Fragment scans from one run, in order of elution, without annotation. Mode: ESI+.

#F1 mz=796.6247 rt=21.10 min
HIGH, over 25% at m/z 183.9691, 737.4649.
MID, 5 to 25% at m/z 613.4564, 736.8098.

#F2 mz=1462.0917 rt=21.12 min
HIGH, over 25% at m/z 577.6484, 603.4797, 718.4379, 744.2404.
MID, 5 to 25% at m/z 762.4551.

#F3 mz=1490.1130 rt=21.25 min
HIGH, over 25% at m/z 603.4913, 604.6818, 605.6151, 744.6926, 745.5403, 746.5420.
MID, 5 to 25% at m/z 743.0841.
LOW, up to 5% at m/z 774.8009, 1349.2324.

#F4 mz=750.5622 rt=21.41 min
HIGH, over 25% at m/z 184.0335, 185.0617, 707.5522.
MID, 5 to 25% at m/z 186.1300, 359.3612, 364.3286, 387.4018, 392.4012, 609.6302, 626.5398, 663.5950, 706.5882.
LOW, up to 5% at m/z 390.3249, 627.5132.

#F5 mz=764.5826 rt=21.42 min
HIGH, over 25% at m/z 378.2897, 387.2892.
MID, 5 to 25% at m/z 404.2609, 746.5533.
LOW, up to 5% at m/z 184.0438, 280.3027, 623.6316.

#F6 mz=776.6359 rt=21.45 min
HIGH, over 25% at m/z 184.0263, 185.0200.
MID, 5 to 25% at m/z 185.9984, 385.2916, 392.3044, 733.5967, 776.6391.
LOW, up to 5% at m/z 652.6038, 758.6238.

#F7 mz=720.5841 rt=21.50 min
HIGH, over 25% at m/z 184.0743, 185.0779.
MID, 5 to 25% at m/z 186.0786.

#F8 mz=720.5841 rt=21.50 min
HIGH, over 25% at m/z 184.0333, 185.0329.
MID, 5 to 25% at m/z 186.0401.
LOW, up to 5% at m/z 479.2976, 480.3427.

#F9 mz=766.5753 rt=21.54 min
HIGH, over 25% at m/z 707.4330, 708.1090.
MID, 5 to 25% at m/z 625.6101, 723.4790.
LOW, up to 5% at m/z 583.5923.

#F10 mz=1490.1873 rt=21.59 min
HIGH, over 25% at m/z 744.5862, 745.5905, 746.5868.
MID, 5 to 25% at m/z 720.5857, 758.5640, 759.5964, 760.6644, 770.5602, 928.6292, 929.6113.
LOW, up to 5% at m/z 927.7026, 1430.7919.

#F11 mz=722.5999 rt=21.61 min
HIGH, over 25% at m/z 184.0745, 185.0780.
MID, 5 to 25% at m/z 186.0788.

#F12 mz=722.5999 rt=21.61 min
HIGH, over 25% at m/z 184.0654, 185.0625.
MID, 5 to 25% at m/z 186.0548.

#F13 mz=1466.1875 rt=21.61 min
HIGH, over 25% at m/z 720.5547, 721.5955, 722.6023, 744.5439, 745.5869, 746.5709.
MID, 5 to 25% at m/z 734.6082, 735.6312, 759.6390, 760.6178, 903.5464, 928.7019, 929.6334, 1407.0881.

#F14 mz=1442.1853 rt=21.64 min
HIGH, over 25% at m/z 720.6140, 721.5874, 722.5709.
MID, 5 to 25% at m/z 719.9950, 734.5355, 735.5967, 736.6418, 904.6622, 905.5961, 1383.0118.
LOW, up to 5% at m/z 903.7150.

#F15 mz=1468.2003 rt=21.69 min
HIGH, over 25% at m/z 720.6024, 721.6388, 722.5911, 746.5793, 747.6307, 748.6234.
MID, 5 to 25% at m/z 734.6331, 735.6471, 736.5779, 760.6014, 761.6632, 762.6854, 930.6681, 1409.1968.

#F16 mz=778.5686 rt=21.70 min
HIGH, over 25% at m/z 385.2756, 386.2790, 387.2821, 389.3069.
MID, 5 to 25% at m/z 95.0860, 164.0093, 184.0744, 295.3220, 390.2786, 392.2949, 393.2990, 394.3002, 637.5200, 760.5691.

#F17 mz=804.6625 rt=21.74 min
HIGH, over 25% at m/z 184.0740.
MID, 5 to 25% at m/z 120.9669, 164.0099, 185.0779, 186.0777, 187.0811, 385.2758, 386.2798, 387.2836, 605.5562, 641.5585, 663.5296, 675.9093, 761.5128.

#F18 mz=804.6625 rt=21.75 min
HIGH, over 25% at m/z 418.2959, 419.4105, 605.6274, 619.5499, 663.5220, 745.5046, 746.5848, 761.4609.
MID, 5 to 25% at m/z 385.2645, 386.3843, 387.3055, 420.4102, 464.4773, 786.6685.

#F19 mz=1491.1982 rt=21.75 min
HIGH, over 25% at m/z 720.5432, 721.5853, 744.5375, 745.6204, 746.5870, 747.5953, 770.6230, 771.7018.
MID, 5 to 25% at m/z 758.6063, 759.6323, 760.5842, 761.6183, 769.7043, 1117.7190.

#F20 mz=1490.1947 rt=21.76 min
HIGH, over 25% at m/z 720.5273, 744.5746, 746.4944, 770.5768.
MID, 5 to 25% at m/z 742.4916, 743.6522, 758.4562, 760.6593, 769.7003, 927.6659, 1430.9546.
LOW, up to 5% at m/z 768.6057, 784.6379, 929.5254.

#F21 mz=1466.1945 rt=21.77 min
HIGH, over 25% at m/z 720.5338, 721.5718, 746.5966, 747.5831.
MID, 5 to 25% at m/z 734.6041, 735.5582, 760.5758, 761.5979, 903.6699, 904.6293, 929.6332, 930.6541, 1408.0782.

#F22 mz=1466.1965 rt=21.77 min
HIGH, over 25% at m/z 720.5605, 746.5919.
MID, 5 to 25% at m/z 734.5710, 760.6073, 903.5688, 929.6039, 1407.1309.

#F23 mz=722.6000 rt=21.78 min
HIGH, over 25% at m/z 184.0744, 185.0780.
MID, 5 to 25% at m/z 186.0789.

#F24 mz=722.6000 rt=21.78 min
HIGH, over 25% at m/z 184.0564, 185.0494.
MID, 5 to 25% at m/z 186.0263.

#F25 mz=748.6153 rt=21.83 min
HIGH, over 25% at m/z 184.0621, 185.0734.
MID, 5 to 25% at m/z 186.0471.

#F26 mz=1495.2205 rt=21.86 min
HIGH, over 25% at m/z 746.5886, 747.6331, 748.5967, 749.6182.
MID, 5 to 25% at m/z 760.6480, 761.6003, 762.6138, 930.6925, 931.7660, 1436.0939.
LOW, up to 5% at m/z 763.6473.

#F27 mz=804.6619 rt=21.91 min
HIGH, over 25% at m/z 390.3155, 415.3731.
MID, 5 to 25% at m/z 619.6199, 663.5686, 786.6378.
LOW, up to 5% at m/z 292.3201, 523.4648.

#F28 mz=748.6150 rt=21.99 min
HIGH, over 25% at m/z 184.0744.
MID, 5 to 25% at m/z 185.0780, 186.0788.

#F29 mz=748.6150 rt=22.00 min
HIGH, over 25% at m/z 184.0176, 185.0079.
MID, 5 to 25% at m/z 186.0615.

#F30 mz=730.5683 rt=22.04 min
HIGH, over 25% at m/z 339.2912, 340.2945, 341.2973.
MID, 5 to 25% at m/z 184.0739, 292.3008, 293.3056, 390.2794, 391.2817, 392.2834.
LOW, up to 5% at m/z 294.3074, 712.5569.

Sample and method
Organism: Homo sapiens
MS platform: LTQ Orbitrap Velos
Strain: HEK293T
Material: cells
Time: 48 h
Treatment: viral protein NSP4 plasmid
Study: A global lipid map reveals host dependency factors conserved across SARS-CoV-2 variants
